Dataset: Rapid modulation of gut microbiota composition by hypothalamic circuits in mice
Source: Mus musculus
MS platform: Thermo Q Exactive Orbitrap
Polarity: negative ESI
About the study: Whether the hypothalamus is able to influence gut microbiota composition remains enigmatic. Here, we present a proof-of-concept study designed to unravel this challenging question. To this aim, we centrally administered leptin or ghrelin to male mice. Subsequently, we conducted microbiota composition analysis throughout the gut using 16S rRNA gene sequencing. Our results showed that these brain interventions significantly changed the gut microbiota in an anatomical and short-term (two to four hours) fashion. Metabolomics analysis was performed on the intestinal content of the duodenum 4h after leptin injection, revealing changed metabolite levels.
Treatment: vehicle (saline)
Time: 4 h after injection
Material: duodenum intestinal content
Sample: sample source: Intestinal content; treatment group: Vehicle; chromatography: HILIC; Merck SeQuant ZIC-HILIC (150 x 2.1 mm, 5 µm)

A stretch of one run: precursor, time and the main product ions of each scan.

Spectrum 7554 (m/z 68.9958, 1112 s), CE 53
mz,intensity
59.1312,999

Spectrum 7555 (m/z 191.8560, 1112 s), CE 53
mz,intensity
56.0046,123
61.9883,999
98.0982,153
145.8643,450
163.8752,452

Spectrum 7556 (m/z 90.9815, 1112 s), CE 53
mz,intensity
52.7196,887
56.5777,999
60.5003,836

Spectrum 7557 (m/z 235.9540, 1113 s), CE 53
mz,intensity
55.1762,100
61.9883,999
91.9901,174
125.6086,87
139.8026,109
163.4132,91
224.2769,105

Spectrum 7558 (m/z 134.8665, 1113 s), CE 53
mz,intensity
65.0145,357
66.0099,147
89.0250,67
91.9916,44
92.0262,999
134.8671,171

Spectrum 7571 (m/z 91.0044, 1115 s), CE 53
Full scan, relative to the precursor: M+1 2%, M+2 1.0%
mz,intensity
51.1862,692
57.0571,718
58.0273,721
65.7497,682
86.6931,999

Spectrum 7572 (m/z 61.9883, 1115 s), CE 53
mz,intensity
61.9883,999

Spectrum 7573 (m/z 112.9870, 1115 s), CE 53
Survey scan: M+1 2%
mz,intensity
68.9958,999

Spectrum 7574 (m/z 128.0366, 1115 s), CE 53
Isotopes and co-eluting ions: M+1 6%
mz,intensity
53.1719,40
64.5186,46
66.3453,47
81.0309,54
83.1743,54
86.6529,45
91.9923,121
128.0369,999

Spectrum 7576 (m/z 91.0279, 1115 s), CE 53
mz,intensity
64.8803,990
76.8401,914
78.5709,875
78.8625,833
86.5130,999

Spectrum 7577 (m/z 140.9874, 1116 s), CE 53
mz,intensity
54.1889,680
67.7903,999
75.9973,939
86.1851,969

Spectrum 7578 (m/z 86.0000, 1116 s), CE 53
mz,intensity
55.6836,217
59.3592,257
68.1207,214
76.4886,241
82.1064,273
83.7991,258
86.0004,999

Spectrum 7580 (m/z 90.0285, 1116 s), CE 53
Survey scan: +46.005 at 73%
mz,intensity
53.9729,288
74.0088,279
74.0398,292
90.0287,999

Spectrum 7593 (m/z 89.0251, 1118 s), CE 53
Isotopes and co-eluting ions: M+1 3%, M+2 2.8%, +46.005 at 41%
mz,intensity
70.3663,13
71.0140,29
84.3266,16
87.0097,19
89.0251,999

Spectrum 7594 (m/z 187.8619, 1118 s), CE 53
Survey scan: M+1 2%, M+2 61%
mz,intensity
61.9884,999
141.8696,647
159.8801,354
187.8621,55

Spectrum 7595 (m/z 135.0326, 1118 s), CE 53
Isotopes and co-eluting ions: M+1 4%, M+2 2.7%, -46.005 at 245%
mz,intensity
65.0145,390
66.0098,156
89.0251,84
92.0262,999
135.0327,638

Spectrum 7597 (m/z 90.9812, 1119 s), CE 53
mz,intensity
53.5332,820
54.7572,814
63.2599,851
73.6184,885
73.8929,999
76.4542,881
77.1199,891

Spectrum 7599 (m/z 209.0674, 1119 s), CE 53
mz,intensity
57.2169,483
72.9300,584
91.9914,999
123.2528,653
127.5519,601
138.5050,667
195.0554,642

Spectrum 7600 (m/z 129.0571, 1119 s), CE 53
mz,intensity
60.4722,205
84.9438,999
84.9486,278
91.9910,470
120.6278,268
123.5737,266

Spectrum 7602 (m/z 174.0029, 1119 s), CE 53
mz,intensity
61.9884,999
67.6412,88
77.4300,62
119.5449,80

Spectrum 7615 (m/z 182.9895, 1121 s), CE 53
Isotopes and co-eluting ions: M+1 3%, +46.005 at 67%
mz,intensity
68.9959,999
112.9870,221

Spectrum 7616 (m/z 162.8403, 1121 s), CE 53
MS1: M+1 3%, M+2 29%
mz,intensity
51.1902,38
61.9883,98
78.2599,44
79.8659,43
84.4001,54
86.7047,44
91.2214,43
95.4597,38
97.6485,37
162.8403,999

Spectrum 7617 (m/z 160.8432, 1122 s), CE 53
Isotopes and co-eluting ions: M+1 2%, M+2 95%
mz,intensity
71.0621,40
91.9914,52
147.1655,44
160.8434,999

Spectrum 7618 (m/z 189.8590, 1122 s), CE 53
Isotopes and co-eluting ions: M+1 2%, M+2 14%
mz,intensity
61.9884,999
143.8665,664
161.8772,461
189.8592,63

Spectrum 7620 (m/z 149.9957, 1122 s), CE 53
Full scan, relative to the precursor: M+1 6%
mz,intensity
60.9098,702
63.0481,655
91.9924,999
149.9958,938

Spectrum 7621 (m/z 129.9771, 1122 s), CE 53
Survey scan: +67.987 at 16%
mz,intensity
51.9133,44
61.9883,999
93.1198,44
102.8866,40
109.1036,47

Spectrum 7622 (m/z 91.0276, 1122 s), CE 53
mz,intensity
53.2249,824
55.0474,814
56.0524,849
59.5284,868
65.3018,841
66.8016,807
69.3922,795
70.3737,797
74.1365,843
81.1921,999
85.6711,832

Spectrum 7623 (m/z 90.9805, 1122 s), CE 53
mz,intensity
53.5272,723
66.6900,999
74.4135,740

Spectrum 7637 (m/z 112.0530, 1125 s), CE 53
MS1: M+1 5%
mz,intensity
59.6956,19
67.2631,20
68.0955,22
71.3663,25
75.1210,22
76.7193,21
85.7282,25
86.2523,23
91.9921,36
102.5687,23
112.0532,999

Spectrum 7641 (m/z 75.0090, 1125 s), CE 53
mz,intensity
61.2465,92
66.6143,91
71.5215,92
73.1438,90
73.5078,97
75.0091,999

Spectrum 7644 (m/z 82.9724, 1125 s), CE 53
mz,intensity
77.3326,999

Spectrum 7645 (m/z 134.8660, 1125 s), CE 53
mz,intensity
65.0146,393
66.0099,139
89.0255,86
92.0263,999
134.8666,169

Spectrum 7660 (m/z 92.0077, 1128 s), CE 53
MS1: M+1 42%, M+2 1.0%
mz,intensity
55.6563,989
66.9083,977
70.1073,958
77.1572,999

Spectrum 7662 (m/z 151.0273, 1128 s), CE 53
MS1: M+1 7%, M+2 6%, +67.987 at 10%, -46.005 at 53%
mz,intensity
59.2077,156
62.8717,133
65.1576,163
79.3852,173
79.5317,140
91.9912,196
108.0219,822
131.2169,162
151.0272,999

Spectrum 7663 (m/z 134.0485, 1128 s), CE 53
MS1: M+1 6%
mz,intensity
91.9904,117
92.0263,185
107.0376,409
134.0488,999

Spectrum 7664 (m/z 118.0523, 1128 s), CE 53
mz,intensity
72.0095,419
74.0253,999
110.0251,321
118.0530,427

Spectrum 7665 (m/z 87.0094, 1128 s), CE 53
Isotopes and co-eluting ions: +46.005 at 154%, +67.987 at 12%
mz,intensity
62.3169,764
74.0966,999
74.2961,800
78.8977,751

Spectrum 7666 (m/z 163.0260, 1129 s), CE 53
mz,intensity
54.9236,320
61.9884,999
99.0456,384

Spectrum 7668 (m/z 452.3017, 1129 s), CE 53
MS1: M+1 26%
mz,intensity
55.9832,237
61.9888,219
91.9921,999
390.8955,286

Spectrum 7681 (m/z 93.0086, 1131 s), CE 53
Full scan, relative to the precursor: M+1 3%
mz,intensity
51.1392,943
54.2951,876
61.7309,999

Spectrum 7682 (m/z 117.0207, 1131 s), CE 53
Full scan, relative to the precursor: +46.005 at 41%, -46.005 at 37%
mz,intensity
63.9867,88
73.0297,999
77.1090,94
99.9272,131
117.0204,237

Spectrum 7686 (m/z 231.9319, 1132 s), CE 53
mz,intensity
54.9249,247
61.9884,999
88.1245,263
99.9270,569
224.8700,284

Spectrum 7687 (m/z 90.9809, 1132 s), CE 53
mz,intensity
51.1938,780
62.9308,999

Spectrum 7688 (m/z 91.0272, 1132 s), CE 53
mz,intensity
71.7689,717
78.9008,999
83.0544,904

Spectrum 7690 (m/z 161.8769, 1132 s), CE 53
mz,intensity
52.5504,323
53.6786,302
91.9915,531
127.3715,390
142.5425,499
143.8672,999
161.8777,602

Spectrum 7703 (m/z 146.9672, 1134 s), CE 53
mz,intensity
61.9884,999

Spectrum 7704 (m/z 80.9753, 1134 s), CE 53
mz,intensity
79.4431,999

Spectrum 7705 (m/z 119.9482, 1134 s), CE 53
mz,intensity
52.1575,46
53.9480,59
61.9883,999
63.7410,48
80.4528,55
91.9911,73
96.6861,54

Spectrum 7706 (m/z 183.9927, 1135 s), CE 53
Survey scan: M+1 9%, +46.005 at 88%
mz,intensity
53.9022,87
57.9757,168
68.9958,999
69.9993,482
91.9905,144
112.9875,151
113.9904,272

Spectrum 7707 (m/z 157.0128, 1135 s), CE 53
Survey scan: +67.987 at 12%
mz,intensity
51.0416,293
65.0294,326
89.0253,999
91.9924,639
116.1474,378

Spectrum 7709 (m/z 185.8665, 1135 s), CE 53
mz,intensity
57.9757,248
61.9884,999
87.0460,181
139.8737,914
156.9151,200
157.8846,450
